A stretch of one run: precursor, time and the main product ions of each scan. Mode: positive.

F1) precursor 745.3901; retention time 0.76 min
+++ [20-100%]: m/z 226.1267, 244.1383, 355.1775, 373.1883
++ [5-20%]: m/z 177.0702, 194.0981, 208.1145, 227.1131, 337.1656, 374.1919

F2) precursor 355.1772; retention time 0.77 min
+++ [20-100%]: m/z 135.0550, 137.0352, 146.0724, 149.0726, 161.0610, 162.0680, 176.0851, 177.0701, 194.0985, 337.1644

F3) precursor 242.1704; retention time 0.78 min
+++ [20-100%]: m/z 84.0496, 112.0479, 113.0072, 113.0794, 141.0777, 152.1198, 197.1459, 225.1425
++ [5-20%]: m/z 86.0651, 169.0756

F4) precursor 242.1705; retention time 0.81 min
+++ [20-100%]: m/z 84.0493, 86.0653, 112.0474, 113.0066, 113.0797, 141.0776, 152.1196, 197.1451, 225.1425
++ [5-20%]: m/z 169.0753

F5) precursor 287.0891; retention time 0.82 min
+++ [20-100%]: m/z 139.0512, 149.0716, 157.9910, 176.0862, 177.0699, 232.0481, 268.0736
++ [5-20%]: m/z 165.9950, 194.0989, 226.1276

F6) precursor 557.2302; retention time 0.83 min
+++ [20-100%]: m/z 557.2296
++ [5-20%]: m/z 248.1106, 266.1210, 314.0732, 350.1472, 375.1801, 395.1712, 477.2171, 495.2276, 513.2385

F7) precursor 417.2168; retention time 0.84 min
+++ [20-100%]: m/z 128.0444, 137.0347, 156.0424, 162.0684, 176.0863, 177.0699, 194.0983, 195.0822, 226.1262, 227.1110

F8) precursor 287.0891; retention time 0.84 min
+++ [20-100%]: m/z 139.0525, 139.9763, 149.0717, 177.0700, 194.0980, 201.0352, 226.1260, 232.0477, 250.0598, 268.0733

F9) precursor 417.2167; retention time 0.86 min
+++ [20-100%]: m/z 128.0439, 137.0350, 156.0422, 162.0695, 177.0697, 194.0979, 195.0814, 226.1267, 227.1101
++ [5-20%]: m/z 149.0720

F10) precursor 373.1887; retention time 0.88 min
+++ [20-100%]: m/z 137.0348, 146.0720, 149.0725, 162.0695, 176.0856, 177.0694, 178.1020, 194.0976, 195.0820, 226.1267

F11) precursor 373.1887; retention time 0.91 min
+++ [20-100%]: m/z 137.0353, 137.0586, 149.0731, 162.0694, 176.0858, 177.0705, 178.1026, 194.0976, 195.0820, 226.1267

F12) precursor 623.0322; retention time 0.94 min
+++ [20-100%]: m/z 477.9853, 540.0037, 558.0148, 623.0312
++ [5-20%]: m/z 393.9625, 413.9699, 415.9657, 455.9820, 475.9887, 541.0052

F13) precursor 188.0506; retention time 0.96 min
+++ [20-100%]: m/z 91.0237, 115.0263, 117.0313, 118.0380, 142.0401, 143.0482, 146.0357
++ [5-20%]: m/z 116.0359, 119.0407, 144.0560

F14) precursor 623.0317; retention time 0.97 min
+++ [20-100%]: m/z 477.9861, 540.0026, 558.0140, 623.0317
++ [5-20%]: m/z 331.9447, 393.9637, 413.9689, 415.9636, 455.9816, 475.9884

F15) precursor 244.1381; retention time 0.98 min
+++ [20-100%]: m/z 84.9969
++ [5-20%]: m/z 83.0173, 85.9986, 144.0804, 173.0270, 183.0804, 185.0612, 199.0428, 217.0567, 244.1375

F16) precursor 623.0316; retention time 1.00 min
+++ [20-100%]: m/z 477.9839, 540.0031, 558.0144, 623.0316
++ [5-20%]: m/z 393.9612, 413.9685, 415.9665, 455.9811, 475.9906, 541.0062

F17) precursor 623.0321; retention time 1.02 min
+++ [20-100%]: m/z 477.9846, 540.0040, 558.0153, 623.0316
++ [5-20%]: m/z 331.9437, 393.9641, 413.9712, 415.9674, 455.9834, 475.9896

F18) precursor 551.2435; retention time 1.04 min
+++ [20-100%]: m/z 130.0243, 177.0702, 194.0972, 226.1269
++ [5-20%]: m/z 84.0124, 147.0546, 176.0859, 195.0835, 209.1008, 355.1776

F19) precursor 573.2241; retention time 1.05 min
+++ [20-100%]: m/z 349.1628, 573.2247
++ [5-20%]: m/z 248.1088, 266.1209, 302.0736, 330.0694, 350.1672, 395.1690
+ [0-5%]: m/z 345.1480, 377.1585

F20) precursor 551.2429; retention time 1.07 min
+++ [20-100%]: m/z 130.0240, 176.0859, 177.0700, 194.0970, 226.1273, 355.1789
++ [5-20%]: m/z 102.0275, 244.1375, 280.0919, 290.0739

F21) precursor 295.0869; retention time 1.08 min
+++ [20-100%]: m/z 136.0369
++ [5-20%]: m/z 144.0413, 147.0573, 149.0717, 176.0451, 176.9854, 177.0695, 185.9875, 201.0649, 293.1588

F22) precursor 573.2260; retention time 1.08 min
+++ [20-100%]: m/z 349.1642, 573.2247
++ [5-20%]: m/z 177.0708, 248.1124, 266.1274, 302.0734, 303.0734, 330.0668, 350.1602, 395.1665

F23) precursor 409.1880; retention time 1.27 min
+++ [20-100%]: m/z 409.1878
++ [5-20%]: m/z 248.1116, 391.1727
+ [0-5%]: m/z 130.9768, 183.0526, 239.0838, 337.1966, 341.1383, 377.1584, 392.1784

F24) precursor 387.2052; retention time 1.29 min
+++ [20-100%]: m/z 137.0345, 137.0582, 149.0717, 162.0689, 176.0856, 177.0704, 194.0982, 195.0816, 226.1268
++ [5-20%]: m/z 227.1118

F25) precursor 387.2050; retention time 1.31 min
+++ [20-100%]: m/z 137.0353, 137.0581, 149.0724, 162.0685, 176.0862, 177.0703, 194.0984, 195.0824, 226.1266
++ [5-20%]: m/z 144.0417

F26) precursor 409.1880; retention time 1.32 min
+++ [20-100%]: m/z 409.1876
++ [5-20%]: m/z 391.1744
+ [0-5%]: m/z 122.0293, 210.0799, 239.0850, 248.1111, 337.1978, 359.1507, 377.1579, 392.1789

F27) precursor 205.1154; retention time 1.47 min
+++ [20-100%]: m/z 160.0901, 187.1023, 205.1149
++ [5-20%]: m/z 84.9298, 106.0373, 117.0317, 118.0376, 133.0493, 145.0527, 188.1067

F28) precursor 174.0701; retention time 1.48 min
+++ [20-100%]: m/z 130.0391, 131.0469, 146.0721
++ [5-20%]: m/z 132.0513, 144.0572
+ [0-5%]: m/z 84.9292, 134.0343, 145.0637

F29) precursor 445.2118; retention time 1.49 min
+++ [20-100%]: m/z 142.0259, 149.0725, 162.0691, 176.0854, 177.0703, 194.0970, 195.0816, 226.1273
++ [5-20%]: m/z 137.0340, 227.1122

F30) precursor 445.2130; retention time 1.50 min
+++ [20-100%]: m/z 137.0345, 142.0246, 149.0728, 162.0694, 176.0859, 177.0701, 194.0983, 195.0825, 226.1268
++ [5-20%]: m/z 209.0981

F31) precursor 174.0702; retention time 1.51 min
+++ [20-100%]: m/z 130.0391, 131.0468
++ [5-20%]: m/z 132.0512, 144.0562, 145.0617, 146.0728
+ [0-5%]: m/z 78.9639, 118.9559, 147.0782

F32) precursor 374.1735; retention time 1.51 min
+++ [20-100%]: m/z 149.0722, 162.0688, 176.0855, 177.0699, 194.0981, 226.1272
++ [5-20%]: m/z 134.0712, 145.0390, 181.1027, 209.0993

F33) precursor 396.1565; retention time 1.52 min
+++ [20-100%]: m/z 248.1099, 350.1492, 396.1556
++ [5-20%]: m/z 129.0760, 177.0673, 194.9643, 266.1190, 337.1924, 351.1460, 378.1419

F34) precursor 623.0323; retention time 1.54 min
+++ [20-100%]: m/z 477.9851, 540.0030, 558.0141, 623.0315
++ [5-20%]: m/z 331.9441, 393.9630, 413.9684, 415.9650, 455.9823, 475.9878

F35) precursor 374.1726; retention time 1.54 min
+++ [20-100%]: m/z 117.0424, 137.0338, 145.0416, 149.0724, 162.0694, 176.0859, 177.0704, 194.0970, 226.1275
++ [5-20%]: m/z 209.0985

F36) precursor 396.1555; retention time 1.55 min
+++ [20-100%]: m/z 248.1110, 350.1486, 396.1542
++ [5-20%]: m/z 151.0178, 177.0715, 226.0602, 230.1027, 266.1194, 351.1450, 378.1398

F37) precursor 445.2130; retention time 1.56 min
+++ [20-100%]: m/z 137.0347, 142.0253, 162.0686, 176.0860, 177.0699, 194.0979, 195.0825, 226.1266
++ [5-20%]: m/z 149.0725, 227.1114

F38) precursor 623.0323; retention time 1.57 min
+++ [20-100%]: m/z 477.9857, 540.0043, 558.0156, 623.0309
++ [5-20%]: m/z 393.9642, 413.9698, 415.9668, 455.9824, 475.9898, 541.0087

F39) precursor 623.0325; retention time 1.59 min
+++ [20-100%]: m/z 477.9854, 540.0038, 558.0143, 623.0316
++ [5-20%]: m/z 393.9617, 413.9706, 415.9662, 455.9823, 475.9897, 541.0057

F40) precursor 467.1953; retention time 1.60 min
+++ [20-100%]: m/z 224.0352, 248.1106, 350.1481, 467.1960
++ [5-20%]: m/z 216.0801, 249.1128, 266.1230, 332.1364, 351.1492, 378.1455

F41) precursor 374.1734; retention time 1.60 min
+++ [20-100%]: m/z 135.0549, 137.0329, 137.0607, 149.0721, 162.0683, 176.0860, 177.0706, 194.0980, 209.1001, 226.1259

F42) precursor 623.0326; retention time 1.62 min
+++ [20-100%]: m/z 477.9849, 540.0037, 558.0148, 623.0323
++ [5-20%]: m/z 331.9441, 393.9635, 415.9663, 455.9825, 475.9896, 541.0059

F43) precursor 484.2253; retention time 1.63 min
+++ [20-100%]: m/z 171.0546, 177.0691, 194.0985, 199.0523, 226.1266
++ [5-20%]: m/z 137.0355, 149.0717, 162.0690, 176.0862, 179.0614

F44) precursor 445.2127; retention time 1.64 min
+++ [20-100%]: m/z 114.0274, 137.0348, 142.0254, 162.0686, 176.0860, 177.0700, 194.0981, 195.0826, 226.1263, 227.1111

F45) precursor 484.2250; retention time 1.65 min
+++ [20-100%]: m/z 149.0722, 162.0686, 171.0547, 176.0849, 177.0703, 194.0980, 199.0521, 226.1261
++ [5-20%]: m/z 155.0589, 241.0665

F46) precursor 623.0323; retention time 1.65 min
+++ [20-100%]: m/z 477.9850, 540.0047, 558.0148, 623.0310
++ [5-20%]: m/z 331.9444, 393.9630, 413.9713, 415.9645, 455.9817, 475.9882

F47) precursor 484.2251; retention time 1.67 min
+++ [20-100%]: m/z 162.0695, 171.0547, 176.0863, 177.0704, 194.0980, 199.0519, 226.1270
++ [5-20%]: m/z 125.0447, 149.0733, 153.0420

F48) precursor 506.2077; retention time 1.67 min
+++ [20-100%]: m/z 349.1645, 403.1759, 444.2053, 462.2164, 463.2210, 506.2078
++ [5-20%]: m/z 248.1104, 350.1550, 404.1805, 445.1939

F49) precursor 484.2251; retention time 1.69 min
+++ [20-100%]: m/z 162.0686, 171.0547, 177.0702, 194.0985, 199.0520, 226.1268
++ [5-20%]: m/z 149.0728, 155.0587, 176.0859, 195.0826

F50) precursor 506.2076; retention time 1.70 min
+++ [20-100%]: m/z 349.1642, 403.1771, 444.2058, 462.2162, 463.2195, 506.2079
++ [5-20%]: m/z 350.1671, 351.1797, 404.1760, 445.2003

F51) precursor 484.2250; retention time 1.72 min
+++ [20-100%]: m/z 149.0731, 171.0540, 177.0700, 194.0980, 199.0522, 226.1265
++ [5-20%]: m/z 162.0691, 176.0858, 178.0740, 195.0831

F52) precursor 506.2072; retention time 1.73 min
+++ [20-100%]: m/z 349.1638, 350.1580, 403.1765, 444.2088, 462.2160, 506.2059
++ [5-20%]: m/z 177.0699, 263.0487, 404.1718, 463.2178

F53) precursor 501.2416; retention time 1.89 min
+++ [20-100%]: m/z 137.0340, 142.0252, 176.0853, 177.0704, 194.0988, 195.0824, 226.1262, 227.1108, 240.0695, 244.1384

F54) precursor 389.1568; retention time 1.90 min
+++ [20-100%]: m/z 174.0163, 184.0689, 235.0939, 236.0998, 268.0760
++ [5-20%]: m/z 175.0198, 269.0794, 345.1633
+ [0-5%]: m/z 234.0849, 270.0689

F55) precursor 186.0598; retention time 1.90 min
+++ [20-100%]: m/z 174.0152
++ [5-20%]: m/z 95.0296, 127.0053, 130.0385, 132.9842, 140.0582, 144.0564, 169.0525, 173.0094
+ [0-5%]: m/z 175.0176

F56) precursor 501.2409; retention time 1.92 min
+++ [20-100%]: m/z 130.0241, 142.0253, 176.0869, 177.0699, 194.0977, 195.0830, 226.1266, 227.1116, 244.1385, 256.1400

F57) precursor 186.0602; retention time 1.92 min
+++ [20-100%]: m/z 174.0157
++ [5-20%]: m/z 84.9277, 95.0312, 127.0082, 131.0473, 132.9863, 140.0594, 144.0568, 169.0539, 175.0220

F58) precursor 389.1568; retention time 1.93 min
+++ [20-100%]: m/z 174.0157, 184.0693, 235.0946, 236.0994, 268.0758
++ [5-20%]: m/z 237.1045, 269.0786, 270.0789, 345.1651
+ [0-5%]: m/z 284.0710

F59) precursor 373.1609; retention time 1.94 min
+++ [20-100%]: m/z 144.0564, 185.0784
++ [5-20%]: m/z 145.0601, 186.0838, 329.1679
+ [0-5%]: m/z 125.9991, 127.0058, 177.0698

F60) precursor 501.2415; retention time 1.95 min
+++ [20-100%]: m/z 130.0232, 142.0265, 176.0857, 177.0696, 194.0972, 195.0828, 209.0980, 226.1271, 227.1098, 244.1401

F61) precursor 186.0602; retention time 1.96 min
+++ [20-100%]: m/z 127.0064, 140.0593, 174.0157
++ [5-20%]: m/z 84.9281, 98.9552, 103.0254, 131.0490, 132.9883, 144.0568, 169.0542

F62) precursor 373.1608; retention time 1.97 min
+++ [20-100%]: m/z 144.0565, 185.0778
++ [5-20%]: m/z 145.0596, 186.0848, 329.1682
+ [0-5%]: m/z 125.9974, 330.1718

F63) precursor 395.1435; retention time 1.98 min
+++ [20-100%]: m/z 144.0563, 164.9873, 192.0367, 308.0708, 321.1028
++ [5-20%]: m/z 145.0599, 148.9904, 208.0685, 280.1056, 309.0739

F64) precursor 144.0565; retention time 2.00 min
+++ [20-100%]: m/z 77.0065, 142.0409, 144.0558
++ [5-20%]: m/z 91.0246, 103.0249, 105.0163, 115.0275, 117.0309, 129.0315
+ [0-5%]: m/z 95.0173

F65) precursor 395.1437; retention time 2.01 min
+++ [20-100%]: m/z 144.0558, 164.9867, 192.0370, 308.0713, 321.1032
++ [5-20%]: m/z 145.0581, 148.9908, 208.0698, 309.0766, 322.1069

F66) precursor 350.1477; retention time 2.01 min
+++ [20-100%]: m/z 350.1487
++ [5-20%]: m/z 144.0543, 185.0724, 221.0600, 248.1089, 290.1207, 332.1354, 334.1498
+ [0-5%]: m/z 182.0608, 333.1422

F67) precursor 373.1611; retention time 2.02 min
+++ [20-100%]: m/z 144.0565, 185.0785
++ [5-20%]: m/z 145.0600, 186.0844, 329.1690
+ [0-5%]: m/z 125.9989, 127.0057

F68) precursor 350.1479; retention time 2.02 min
+++ [20-100%]: m/z 350.1485
++ [5-20%]: m/z 185.0729, 221.0595, 332.1349, 334.1524
+ [0-5%]: m/z 136.0516, 164.0432, 186.0779, 248.1115, 318.1167

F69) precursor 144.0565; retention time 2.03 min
+++ [20-100%]: m/z 103.0261, 142.0414, 144.0569
++ [5-20%]: m/z 77.0050, 102.0181, 105.0145, 106.0186, 115.0279, 129.0327, 130.0384

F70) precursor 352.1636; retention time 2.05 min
+++ [20-100%]: m/z 350.1475, 352.1631
++ [5-20%]: m/z 221.0620, 248.1086, 332.1337, 334.1519
+ [0-5%]: m/z 153.0512, 191.0498, 302.1213, 333.1380

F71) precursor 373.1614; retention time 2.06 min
+++ [20-100%]: m/z 144.0562
++ [5-20%]: m/z 145.0596, 177.0714, 185.0775, 186.0850, 226.1259, 329.1677
+ [0-5%]: m/z 125.9997, 127.0068, 137.0337

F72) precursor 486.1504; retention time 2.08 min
+++ [20-100%]: m/z 130.0240, 131.0204, 145.0375, 162.9995, 177.0119, 177.0706, 194.0975, 226.1267
++ [5-20%]: m/z 159.9831, 204.0274

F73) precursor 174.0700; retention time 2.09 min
+++ [20-100%]: m/z 130.0398, 131.0473
++ [5-20%]: m/z 84.9279, 91.0256, 144.0564, 146.0729
+ [0-5%]: m/z 116.9043

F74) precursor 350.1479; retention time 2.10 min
+++ [20-100%]: m/z 350.1469
++ [5-20%]: m/z 221.0614, 332.1365
+ [0-5%]: m/z 72.0460, 130.9755, 191.0471, 222.0657, 246.9708, 248.1103, 291.1244

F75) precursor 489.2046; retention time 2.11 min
+++ [20-100%]: m/z 130.0243, 145.0379, 162.0693, 164.0100, 177.0115, 177.0707, 194.0982, 210.0217, 226.1274, 228.0339

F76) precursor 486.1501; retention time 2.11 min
+++ [20-100%]: m/z 130.0235, 136.0125, 145.0392, 177.0118, 177.0701, 226.1266
++ [5-20%]: m/z 131.0193, 162.0692, 164.0112, 185.0175

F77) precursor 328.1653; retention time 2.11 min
+++ [20-100%]: m/z 137.0338, 149.0716, 162.0688, 177.0701
++ [5-20%]: m/z 119.0581, 134.0716, 145.0393, 176.0880, 194.0989, 226.1250

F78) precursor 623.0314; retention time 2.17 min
+++ [20-100%]: m/z 477.9852, 540.0046, 558.0150, 623.0317
++ [5-20%]: m/z 393.9631, 413.9697, 415.9666, 455.9817, 475.9897, 541.0052

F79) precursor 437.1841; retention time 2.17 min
+++ [20-100%]: m/z 248.1109, 349.1642, 437.1832
++ [5-20%]: m/z 194.0238, 230.0987, 266.1223, 350.1688
+ [0-5%]: m/z 249.1190, 395.1689, 419.1731

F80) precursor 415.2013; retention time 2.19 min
+++ [20-100%]: m/z 130.0242, 149.0724, 162.0680, 176.0861, 177.0695, 194.0979, 226.1268
++ [5-20%]: m/z 135.0533, 137.0353, 172.0394

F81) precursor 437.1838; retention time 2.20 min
+++ [20-100%]: m/z 248.1086, 349.1640, 437.1823
++ [5-20%]: m/z 146.0727, 163.0177, 194.0208, 213.0851, 230.0990, 266.1240, 350.1758

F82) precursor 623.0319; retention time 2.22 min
+++ [20-100%]: m/z 477.9848, 540.0044, 558.0143, 623.0323
++ [5-20%]: m/z 331.9438, 393.9637, 415.9650, 455.9817, 475.9891, 541.0055

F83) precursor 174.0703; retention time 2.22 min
+++ [20-100%]: m/z 130.0394, 131.0476, 146.0721
++ [5-20%]: m/z 84.9284, 132.0499, 144.0557, 145.0640
+ [0-5%]: m/z 128.0300, 131.9800, 172.0559

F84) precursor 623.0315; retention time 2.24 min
+++ [20-100%]: m/z 477.9851, 540.0035, 558.0143, 623.0327
++ [5-20%]: m/z 331.9435, 393.9627, 413.9709, 455.9832, 475.9883, 541.0062

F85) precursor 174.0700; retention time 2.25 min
+++ [20-100%]: m/z 130.0394, 131.0474, 146.0717
++ [5-20%]: m/z 132.0518, 144.0561, 145.0647
+ [0-5%]: m/z 117.0396, 119.0572

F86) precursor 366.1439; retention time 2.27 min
+++ [20-100%]: m/z 248.1096, 266.1223, 366.1431
++ [5-20%]: m/z 198.0692, 230.0980, 249.1134, 337.1988, 350.1473
+ [0-5%]: m/z 226.1273, 348.1376

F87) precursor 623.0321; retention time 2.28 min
+++ [20-100%]: m/z 477.9856, 540.0040, 558.0139, 623.0322
++ [5-20%]: m/z 298.1403, 350.1487, 393.9636, 415.9641, 455.9828, 475.9920

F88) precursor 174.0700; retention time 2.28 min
+++ [20-100%]: m/z 130.0395, 131.0469
++ [5-20%]: m/z 132.0501, 144.0561, 146.0717
+ [0-5%]: m/z 119.0596, 121.9944, 128.0219, 145.0637, 155.0017

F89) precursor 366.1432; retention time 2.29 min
+++ [20-100%]: m/z 248.1096, 266.1219, 366.1435
++ [5-20%]: m/z 146.0716, 230.1001, 249.1133, 267.1244, 348.1307, 350.1483
+ [0-5%]: m/z 216.0819

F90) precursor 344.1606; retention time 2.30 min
+++ [20-100%]: m/z 149.0724, 162.0687, 176.0866, 177.0695, 194.0969
++ [5-20%]: m/z 117.0425, 134.0711, 145.0410, 178.0727, 226.1264

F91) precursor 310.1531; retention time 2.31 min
+++ [20-100%]: m/z 135.0551, 137.0347, 138.0422, 149.0726, 177.0699, 195.0819
++ [5-20%]: m/z 109.0363, 145.0403, 163.0526, 178.0737

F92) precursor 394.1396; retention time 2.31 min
+++ [20-100%]: m/z 221.0607, 332.1360
++ [5-20%]: m/z 222.0635, 333.1414, 394.1425
+ [0-5%]: m/z 177.0718, 189.0311, 209.0968, 223.0681, 267.1253

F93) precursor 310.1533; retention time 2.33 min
+++ [20-100%]: m/z 135.0549, 137.0347, 138.0418, 149.0720, 177.0700, 195.0819
++ [5-20%]: m/z 109.0364, 117.0426, 119.0584, 163.0529

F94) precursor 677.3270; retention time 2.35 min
+++ [20-100%]: m/z 350.1477
++ [5-20%]: m/z 332.1368, 351.1512
+ [0-5%]: m/z 221.0607, 352.1546

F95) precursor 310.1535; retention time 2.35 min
+++ [20-100%]: m/z 135.0551, 137.0346, 138.0421, 149.0725, 177.0699, 195.0822
++ [5-20%]: m/z 107.0566, 109.0363, 121.0378, 178.0726

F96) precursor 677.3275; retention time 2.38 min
+++ [20-100%]: m/z 350.1479
++ [5-20%]: m/z 332.1370, 351.1515
+ [0-5%]: m/z 221.0607, 333.1408, 352.1545

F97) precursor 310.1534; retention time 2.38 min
+++ [20-100%]: m/z 135.0551, 137.0344, 138.0423, 149.0723, 177.0702, 195.0819
++ [5-20%]: m/z 109.0366, 121.0375, 145.0404, 163.0529

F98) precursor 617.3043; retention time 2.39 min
+++ [20-100%]: m/z 290.1242, 350.1472, 540.0038
++ [5-20%]: m/z 221.0618, 332.1358, 351.1513, 393.9617, 475.9861, 477.9859, 558.0127

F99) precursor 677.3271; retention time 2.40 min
+++ [20-100%]: m/z 350.1478
++ [5-20%]: m/z 221.0612, 332.1364, 351.1509
+ [0-5%]: m/z 333.1392, 352.1538

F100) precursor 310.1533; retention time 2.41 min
+++ [20-100%]: m/z 135.0553, 137.0348, 138.0421, 149.0724, 177.0699, 195.0822
++ [5-20%]: m/z 109.0364, 145.0409, 163.0528, 178.0737

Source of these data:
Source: Tricholoma dulciolens
Acquired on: impact HD
Material: mushroom fruiting body tissue
Setting: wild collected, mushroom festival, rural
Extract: methanol
Project: Mount Pisgah Mushrooms 2019 Samples
Keywords: Mushrooms, Mount Pisgah
MassIVE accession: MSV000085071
